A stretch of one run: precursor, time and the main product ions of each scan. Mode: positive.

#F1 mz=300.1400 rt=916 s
{"ions": [[106.065, 5], [114.028, 6], [121.118, 9], [125.105, 13], [137.095, 5], [168.145, 4], [199.031, 4], [215.041, 15], [226.217, 11], [237.123, 18], [240.047, 8], [241.219, 4], [254.241, 7], [255.270, 6], [256.189, 6], [258.182, 22], [265.159, 14], [270.177, 9], [282.157, 22], [283.180, 100], [284.251, 8]]}

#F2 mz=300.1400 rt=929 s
{"ions": [[164.088, 7], [165.163, 6], [166.969, 17], [169.173, 9], [171.213, 6], [176.227, 8], [184.124, 9], [188.077, 4], [197.198, 7], [197.979, 4], [226.123, 5], [236.014, 5], [237.208, 16], [240.199, 11], [241.101, 17], [242.093, 8], [258.178, 6], [265.107, 5], [272.214, 5], [280.266, 10], [282.124, 43], [283.228, 100]]}

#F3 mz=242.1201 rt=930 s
{"ions": [[81.006, 10], [96.101, 5], [119.120, 6], [122.967, 7], [128.844, 10], [169.177, 15], [170.962, 14], [182.081, 63], [183.003, 14], [186.073, 6], [193.939, 9], [195.908, 14], [199.974, 23], [206.114, 22], [207.089, 9], [213.267, 6], [224.089, 100], [225.052, 61], [238.180, 6]]}

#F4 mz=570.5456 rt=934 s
{"ions": [[123.086, 5], [135.031, 8], [137.092, 5], [149.011, 5], [158.185, 4], [207.167, 5], [225.133, 41], [254.233, 19], [271.218, 6], [272.240, 100], [328.293, 13], [496.436, 16], [514.384, 5], [553.444, 5]]}

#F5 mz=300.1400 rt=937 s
{"ions": [[89.934, 8], [106.135, 12], [112.983, 11], [116.024, 8], [140.173, 9], [156.142, 20], [168.099, 28], [200.226, 15], [202.136, 9], [205.250, 7], [210.104, 10], [214.050, 10], [218.750, 11], [238.218, 29], [240.305, 13], [242.066, 19], [244.240, 18], [251.758, 9], [255.309, 16], [258.215, 13], [282.274, 65], [283.312, 100]]}

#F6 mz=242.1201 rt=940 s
{"ions": [[80.926, 11], [108.105, 8], [109.095, 6], [123.166, 7], [155.098, 9], [156.921, 7], [160.055, 12], [164.126, 13], [168.088, 8], [169.153, 54], [182.140, 62], [183.081, 36], [196.117, 26], [197.047, 41], [197.805, 9], [199.009, 13], [200.134, 24], [206.256, 13], [207.214, 33], [223.014, 25], [224.226, 100], [226.044, 11]]}

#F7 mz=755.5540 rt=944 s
{"ions": [[95.085, 5], [184.073, 93], [185.077, 10], [225.221, 6], [272.296, 8], [299.258, 5], [346.333, 4], [359.329, 5], [570.547, 100]]}

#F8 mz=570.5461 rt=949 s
{"ions": [[121.036, 4], [134.972, 11], [137.012, 5], [149.156, 7], [207.114, 6], [225.100, 51], [254.236, 22], [271.320, 6], [272.258, 100], [328.282, 14], [371.198, 5], [496.399, 15], [514.415, 8], [553.373, 13]]}

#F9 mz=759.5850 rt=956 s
{"ions": [[184.146, 21], [281.110, 20], [282.167, 28], [283.188, 19], [376.292, 16], [430.114, 52], [503.177, 31], [504.091, 57], [505.142, 43], [570.539, 18], [573.497, 18], [574.579, 23], [607.961, 19], [657.503, 19], [685.446, 18], [697.569, 16], [699.587, 68], [700.508, 75], [701.425, 100], [729.671, 32], [741.568, 74], [742.669, 45]]}

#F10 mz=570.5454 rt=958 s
{"ions": [[123.054, 6], [134.940, 11], [137.069, 6], [149.087, 7], [207.202, 5], [225.090, 51], [254.195, 23], [271.242, 7], [272.219, 100], [328.253, 17], [496.401, 17]]}

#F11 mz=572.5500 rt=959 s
{"ions": [[123.093, 6], [135.034, 13], [136.061, 7], [137.028, 8], [149.068, 9], [150.046, 5], [151.089, 6], [158.080, 4], [207.156, 6], [225.144, 47], [226.179, 37], [227.173, 5], [254.293, 18], [255.274, 19], [272.261, 90], [273.294, 100], [274.297, 11], [328.281, 12], [329.310, 18], [497.489, 19], [498.594, 5], [515.531, 5]]}

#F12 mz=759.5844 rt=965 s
{"ions": [[183.991, 39], [281.026, 64], [282.038, 31], [429.039, 29], [503.359, 36], [504.114, 36], [572.440, 19], [635.340, 43], [671.411, 22], [683.398, 19], [685.676, 18], [697.542, 85], [698.439, 22], [699.513, 100], [700.550, 75], [701.474, 97], [715.667, 23], [723.474, 35], [740.858, 31], [741.620, 85], [742.555, 48], [751.003, 34]]}

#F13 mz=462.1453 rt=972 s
{"ions": [[147.065, 7], [149.045, 20], [222.254, 4], [225.041, 5], [332.706, 5], [341.019, 31], [342.018, 100], [342.996, 5], [359.027, 20], [360.028, 64], [430.088, 35]]}

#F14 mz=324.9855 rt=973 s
{"ions": [[123.036, 11], [129.006, 15], [137.054, 19], [167.111, 7], [173.088, 14], [180.930, 7], [186.961, 7], [195.241, 7], [198.012, 9], [204.219, 20], [207.138, 16], [209.006, 8], [219.073, 14], [223.240, 10], [237.240, 26], [251.187, 18], [252.057, 8], [265.162, 20], [267.262, 7], [281.272, 8], [283.115, 16], [307.253, 100]]}

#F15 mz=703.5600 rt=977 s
{"ions": [[184.013, 100], [184.980, 26], [185.998, 12], [684.536, 5], [685.529, 13]]}

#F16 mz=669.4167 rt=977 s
{"ions": [[181.221, 12], [190.911, 14], [317.905, 15], [325.756, 14], [337.965, 15], [369.184, 18], [499.238, 97], [545.475, 43], [555.303, 100], [611.366, 25]]}

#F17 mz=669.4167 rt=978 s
{"ions": [[308.252, 4], [311.242, 6], [369.223, 5], [539.227, 7], [543.851, 8], [544.508, 24], [545.431, 23], [557.116, 5], [567.461, 6], [609.340, 13], [611.225, 100], [612.076, 6], [613.130, 12], [633.510, 4], [651.400, 29], [652.352, 9], [660.345, 4]]}

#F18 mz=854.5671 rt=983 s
{"ions": [[183.980, 100], [503.256, 4], [504.222, 5], [759.460, 5], [760.470, 25], [795.423, 4], [837.524, 5]]}

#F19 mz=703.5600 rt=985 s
{"ions": [[184.045, 100], [185.013, 33], [186.025, 13], [685.544, 15]]}

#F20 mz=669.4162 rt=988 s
{"ions": [[91.000, 26], [106.914, 29], [163.878, 37], [319.098, 45], [330.937, 34], [387.094, 44], [458.338, 36], [472.015, 35], [499.232, 100], [555.301, 72], [560.669, 34], [661.913, 39]]}

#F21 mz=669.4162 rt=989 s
{"ions": [[195.013, 49], [293.199, 20], [357.229, 24], [413.259, 20], [417.336, 20], [439.097, 27], [452.463, 20], [539.354, 25], [544.523, 32], [545.455, 37], [547.365, 26], [605.997, 28], [609.233, 73], [611.400, 91], [613.223, 70], [617.198, 20], [624.445, 52], [641.457, 50], [650.915, 34], [651.520, 90], [652.564, 100], [653.339, 29]]}

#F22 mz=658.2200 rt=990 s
{"ions": [[163.060, 6], [237.079, 100], [238.079, 31], [239.076, 42], [311.098, 5]]}

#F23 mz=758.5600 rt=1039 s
{"ions": [[184.073, 100], [185.077, 25], [186.077, 10]]}

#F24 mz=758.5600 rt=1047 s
{"ions": [[184.001, 100], [185.028, 26], [186.018, 8]]}

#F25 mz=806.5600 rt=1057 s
{"ions": [[125.000, 4], [146.982, 18], [184.073, 100], [600.507, 5], [601.510, 4], [622.488, 11], [623.491, 10]]}

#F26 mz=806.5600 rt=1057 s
{"ions": [[183.966, 13], [622.424, 20], [623.414, 7], [745.625, 14], [746.444, 100], [747.372, 36]]}

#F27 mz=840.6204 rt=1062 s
{"ions": [[184.086, 7], [441.263, 5], [502.220, 13], [655.616, 22], [657.509, 25], [754.279, 5], [755.599, 4], [777.587, 10], [780.729, 10], [781.623, 100], [782.601, 79], [783.220, 5], [790.546, 7], [792.616, 4], [793.549, 8], [804.376, 15], [805.440, 12], [806.590, 4], [807.735, 10], [808.563, 13], [820.457, 6], [822.669, 10]]}

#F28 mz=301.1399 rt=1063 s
{"ions": [[159.093, 4], [171.024, 9], [187.108, 7], [213.109, 9], [240.182, 100], [241.012, 5], [245.145, 11], [255.212, 13], [267.231, 4], [283.163, 19], [284.041, 9]]}

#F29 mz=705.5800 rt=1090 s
{"ions": [[184.073, 100], [185.077, 26], [186.078, 11]]}

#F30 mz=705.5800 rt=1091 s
{"ions": [[184.011, 100], [184.983, 31], [185.961, 11], [687.490, 15]]}

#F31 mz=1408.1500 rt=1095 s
{"ions": [[703.516, 91], [704.495, 100], [705.481, 20], [886.491, 54], [887.505, 75], [888.507, 16]]}

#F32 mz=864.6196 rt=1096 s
{"ions": [[520.587, 6], [521.605, 11], [522.531, 22], [703.526, 8], [806.534, 90], [846.565, 100]]}

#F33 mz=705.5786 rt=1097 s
{"ions": [[183.962, 100], [184.968, 28], [185.994, 12], [689.585, 6]]}

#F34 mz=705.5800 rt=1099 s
{"ions": [[125.000, 4], [184.073, 100], [185.077, 26], [186.077, 10]]}

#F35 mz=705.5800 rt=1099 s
{"ions": [[184.023, 100], [185.018, 30], [185.962, 12], [686.511, 5], [687.536, 13]]}

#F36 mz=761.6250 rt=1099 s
{"ions": [[184.051, 53], [284.117, 9], [478.372, 10], [487.320, 8], [502.288, 8], [503.241, 11], [520.431, 8], [521.537, 14], [523.280, 13], [526.153, 12], [578.373, 10], [579.579, 6], [621.247, 12], [622.381, 13], [634.116, 44], [702.662, 15], [703.432, 100], [729.457, 6], [732.440, 19], [733.094, 6], [743.590, 46], [744.535, 7]]}

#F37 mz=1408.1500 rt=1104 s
{"ions": [[703.460, 77], [704.457, 100], [705.451, 30], [718.492, 4], [886.470, 48], [887.479, 68], [888.530, 24]]}

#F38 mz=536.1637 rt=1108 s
{"ions": [[147.065, 16], [149.045, 47], [167.055, 6], [221.084, 14], [223.064, 11], [281.051, 100], [299.061, 65], [326.966, 12], [341.017, 17], [344.976, 14], [359.028, 10], [415.037, 53]]}

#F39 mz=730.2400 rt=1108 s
{"ions": [[183.990, 23], [236.987, 15], [681.014, 100]]}

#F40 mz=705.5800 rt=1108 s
{"ions": [[125.000, 4], [184.073, 100], [185.077, 27], [186.077, 12]]}

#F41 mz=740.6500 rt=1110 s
{"ions": [[183.981, 100], [184.980, 23], [185.988, 6], [710.681, 11], [722.591, 13]]}

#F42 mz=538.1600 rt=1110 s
{"ions": [[280.971, 9], [281.982, 5], [282.983, 12], [505.035, 43], [519.797, 4], [521.003, 100]]}

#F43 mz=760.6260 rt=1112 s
{"ions": [[146.982, 11], [184.073, 16], [577.562, 100], [701.556, 42]]}

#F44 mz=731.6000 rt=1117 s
{"ions": [[184.040, 100], [185.003, 28], [186.014, 10], [682.336, 5], [713.621, 19]]}

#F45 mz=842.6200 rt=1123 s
{"ions": [[97.952, 7], [120.017, 6], [132.113, 6], [146.982, 23], [184.073, 100], [206.828, 5], [211.952, 6], [360.700, 6], [478.329, 16], [497.652, 5], [526.327, 15], [527.326, 6], [599.500, 20], [621.486, 43], [622.493, 8], [624.291, 9], [659.505, 15], [745.487, 9], [820.515, 16]]}

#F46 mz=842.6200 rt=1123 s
{"ions": [[183.977, 5], [605.677, 5], [657.680, 9], [782.667, 7], [783.487, 32], [784.574, 86], [804.511, 100], [805.523, 22], [824.595, 4]]}

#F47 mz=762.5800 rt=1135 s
{"ions": [[125.000, 5], [184.073, 100], [185.077, 47], [186.077, 48], [187.081, 10]]}

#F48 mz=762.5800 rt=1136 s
{"ions": [[183.977, 100], [184.980, 54], [185.962, 59], [186.975, 13]]}

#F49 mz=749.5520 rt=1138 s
{"ions": [[171.136, 6], [320.313, 4], [359.316, 16], [361.266, 12], [388.284, 37], [389.165, 21], [390.328, 100], [391.271, 87], [407.189, 18], [451.652, 20], [462.229, 7], [478.337, 8], [479.445, 22], [503.188, 14], [575.514, 9], [620.992, 19], [689.512, 4], [731.605, 36]]}

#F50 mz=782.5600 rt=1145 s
{"ions": [[146.982, 19], [184.073, 100], [577.510, 6], [598.488, 12], [599.492, 20], [722.479, 8], [723.485, 17], [782.559, 14]]}

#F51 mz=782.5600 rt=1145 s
{"ions": [[184.026, 18], [598.487, 19], [599.495, 7], [721.750, 15], [722.511, 100], [723.438, 37]]}

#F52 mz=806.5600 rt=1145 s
{"ions": [[146.982, 57], [184.073, 13], [601.520, 29], [623.501, 100], [624.504, 12], [747.494, 62], [748.499, 8], [806.567, 39]]}

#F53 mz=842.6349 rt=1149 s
{"ions": [[184.020, 10], [659.426, 6], [783.384, 84], [784.533, 100]]}

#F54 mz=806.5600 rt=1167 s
{"ions": [[146.982, 45], [601.520, 26], [623.501, 100], [747.494, 64], [806.567, 38]]}

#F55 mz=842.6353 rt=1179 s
{"ions": [[184.091, 12], [526.321, 7], [550.299, 6], [657.639, 7], [782.725, 27], [783.544, 81], [784.574, 100], [796.202, 4], [810.587, 7], [813.211, 4], [824.678, 4]]}

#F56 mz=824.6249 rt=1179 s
{"ions": [[94.856, 5], [128.124, 5], [184.073, 100], [185.077, 14], [198.089, 18], [234.900, 5], [297.106, 5], [300.676, 5], [513.559, 6], [715.860, 5], [727.458, 5], [798.854, 5]]}

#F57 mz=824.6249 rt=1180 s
{"ions": [[184.097, 11], [528.401, 4], [544.357, 73], [570.329, 8], [641.544, 6], [764.522, 17], [765.442, 100], [766.477, 33], [792.560, 21], [794.791, 4], [806.729, 4]]}

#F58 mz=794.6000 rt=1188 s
{"ions": [[183.962, 100], [184.950, 17], [527.234, 8], [611.431, 20], [735.376, 96]]}

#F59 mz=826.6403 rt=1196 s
{"ions": [[184.029, 21], [422.257, 14], [462.370, 11], [464.415, 10], [540.220, 6], [555.400, 5], [561.620, 5], [627.409, 5], [641.745, 11], [643.549, 6], [681.670, 8], [697.706, 7], [741.522, 10], [745.465, 7], [766.610, 21], [767.560, 100], [768.653, 72], [791.689, 10], [794.617, 23], [797.509, 10], [808.635, 27], [816.973, 7]]}

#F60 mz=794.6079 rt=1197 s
{"ions": [[184.009, 75], [611.447, 20], [735.367, 100]]}

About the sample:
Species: Homo sapiens
MS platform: LTQ Velos ETD
Material: blood plasma
Method: LC-MS/MS lipidomics, positive mode
Clinical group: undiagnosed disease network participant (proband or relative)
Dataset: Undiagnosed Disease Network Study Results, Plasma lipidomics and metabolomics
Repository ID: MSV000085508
